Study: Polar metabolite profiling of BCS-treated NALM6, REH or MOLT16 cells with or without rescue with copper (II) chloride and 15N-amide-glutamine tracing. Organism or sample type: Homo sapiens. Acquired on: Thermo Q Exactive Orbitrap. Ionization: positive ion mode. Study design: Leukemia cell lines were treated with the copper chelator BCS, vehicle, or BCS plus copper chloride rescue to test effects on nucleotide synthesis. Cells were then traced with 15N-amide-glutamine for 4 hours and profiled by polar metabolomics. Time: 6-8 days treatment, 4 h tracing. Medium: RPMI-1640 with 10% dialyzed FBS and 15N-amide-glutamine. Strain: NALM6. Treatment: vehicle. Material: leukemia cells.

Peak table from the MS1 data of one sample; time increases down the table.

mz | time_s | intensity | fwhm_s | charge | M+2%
385.047 | 211 | 7.1e4 | 13 | - | -
518.257 | 211 | 6.2e4 | 38 | - | -
214.071 | 213 | 1.8e5 | 34 | - | -
907.887 | 213 | 1.5e5 | 25 | - | -
906.894 | 213 | 1.3e5 | 28 | - | -
244.081 | 213 | 7.6e4 | 18 | - | -
536.166 | 213 | 7.6e4 | 52 | - | -
213.059 | 213 | 6.8e4 | 19 | - | -
149.082 | 213 | 6.5e4 | 21 | - | -
98.071 | 214 | 5.2e5 | 6 | - | -
269.045 | 214 | 5.2e5 | 10 | - | -
127.087 | 214 | 4.9e5 | 25 | - | -
235.007 | 214 | 3.8e5 | 18 | - | -
894.847 | 214 | 2.7e5 | 19 | 1 | 45
150.055 | 214 | 2.5e5 | 20 | - | -
532.015 | 214 | 2.0e5 | 22 | - | -
182.066 | 214 | 1.9e5 | 18 | - | -
268.049 | 214 | 1.2e5 | 12 | - | -
99.055 | 214 | 1.1e5 | 122 | - | -
252.033 | 214 | 9.5e4 | 12 | - | -
234.011 | 214 | 8.7e4 | 16 | - | -
156.077 | 214 | 6.2e4 | 18 | - | -
330.098 | 214 | 5.6e4 | 7 | - | -
164.055 | 215 | 2.3e5 | 20 | - | -
572.008 | 215 | 1.9e5 | 16 | - | -
201.024 | 215 | 1.6e5 | 19 | - | -
157.030 | 215 | 9.6e4 | 13 | - | -
113.023 | 215 | 8.5e4 | 19 | - | -
279.058 | 215 | 8.1e4 | 32 | - | -
481.941 | 215 | 8.0e4 | 35 | - | -
286.072 | 215 | 6.7e4 | 6 | - | -
199.984 | 217 | 1.6e5 | 42 | - | -
97.102 | 217 | 9.6e4 | 15 | - | -
118.123 | 217 | 8.1e4 | 23 | - | -
238.089 | 217 | 7.0e4 | 37 | - | -
548.011 | 217 | 6.9e4 | 15 | - | -
459.992 | 217 | 6.6e4 | 38 | - | -
286.248 | 217 | 5.4e4 | 10 | - | -
199.027 | 218 | 4.6e5 | 18 | - | -
174.076 | 218 | 3.6e5 | 18 | - | -
523.956 | 218 | 2.0e5 | 25 | - | -
115.039 | 218 | 1.4e5 | 25 | - | -
227.102 | 218 | 1.0e5 | 57 | - | -
234.133 | 218 | 1.0e5 | 31 | - | -
127.050 | 218 | 8.1e4 | 25 | - | -
156.102 | 218 | 7.2e4 | 32 | - | -
506.256 | 218 | 7.1e4 | 112 | - | -
159.076 | 218 | 6.3e4 | 42 | - | -
667.009 | 220 | 1.0e5 | 25 | - | -
791.620 | 220 | 6.0e4 | 17 | - | -
215.066 | 220 | 5.3e4 | 16 | - | -
186.076 | 221 | 4.1e5 | 18 | - | -
721.503 | 221 | 1.5e5 | 98 | - | -
262.091 | 221 | 1.3e5 | 25 | - | -
181.016 | 221 | 1.3e5 | 26 | - | -
157.170 | 221 | 9.4e4 | 48 | - | -
371.313 | 221 | 6.6e4 | 12 | - | -
846.898 | 223 | 6.4e5 | 19 | - | -
171.077 | 223 | 3.7e5 | 35 | - | -
243.097 | 223 | 1.6e5 | 42 | - | -
369.001 | 223 | 1.5e5 | 37 | - | -
537.193 | 223 | 7.7e4 | 129 | - | -
144.085 | 223 | 7.0e4 | 15 | - | -
856.577 | 223 | 6.9e4 | 19 | - | -
150.076 | 224 | 1.7e5 | 25 | - | -
213.098 | 224 | 1.4e5 | 49 | - | -
87.399 | 224 | 1.3e5 | 22 | - | -
381.019 | 224 | 9.4e4 | 32 | - | -
294.115 | 224 | 8.2e4 | 54 | - | -
315.173 | 224 | 5.3e4 | 9 | - | -
195.077 | 226 | 3.3e5 | 41 | - | -
487.005 | 226 | 2.1e5 | 51 | - | -
87.623 | 226 | 7.0e4 | 32 | - | -
172.116 | 226 | 6.8e4 | 20 | - | -
443.039 | 226 | 6.4e4 | 28 | - | -
196.061 | 226 | 6.3e4 | 23 | - | -
411.943 | 227 | 2.7e5 | 65 | - | -
847.900 | 227 | 2.4e5 | 19 | 1 | -
428.950 | 227 | 1.5e5 | 60 | - | -
111.493 | 227 | 1.4e5 | 71 | - | -
450.972 | 227 | 9.3e4 | 31 | - | -
778.568 | 227 | 7.0e4 | 15 | - | -
226.074 | 227 | 6.7e4 | 6 | - | -
286.097 | 227 | 6.2e4 | 9 | - | -
787.659 | 227 | 6.1e4 | 12 | - | -
431.035 | 227 | 5.6e4 | 10 | - | -
133.076 | 229 | 8.8e4 | 45 | - | -
163.098 | 229 | 8.1e4 | 10 | - | -
811.664 | 229 | 7.7e4 | 16 | - | -
152.082 | 229 | 7.6e4 | 17 | - | -
681.478 | 229 | 6.8e4 | 28 | - | -
354.335 | 229 | 6.5e4 | 26 | - | -
231.097 | 229 | 6.3e4 | 31 | - | -
98.071 | 230 | 3.7e5 | 7 | - | -
342.026 | 230 | 2.6e5 | 23 | - | -
324.016 | 230 | 2.1e5 | 20 | - | -
412.935 | 230 | 2.1e5 | 63 | - | -
767.534 | 230 | 8.1e4 | 13 | - | -
475.011 | 230 | 6.6e4 | 19 | - | -
234.097 | 230 | 5.8e4 | 23 | - | -
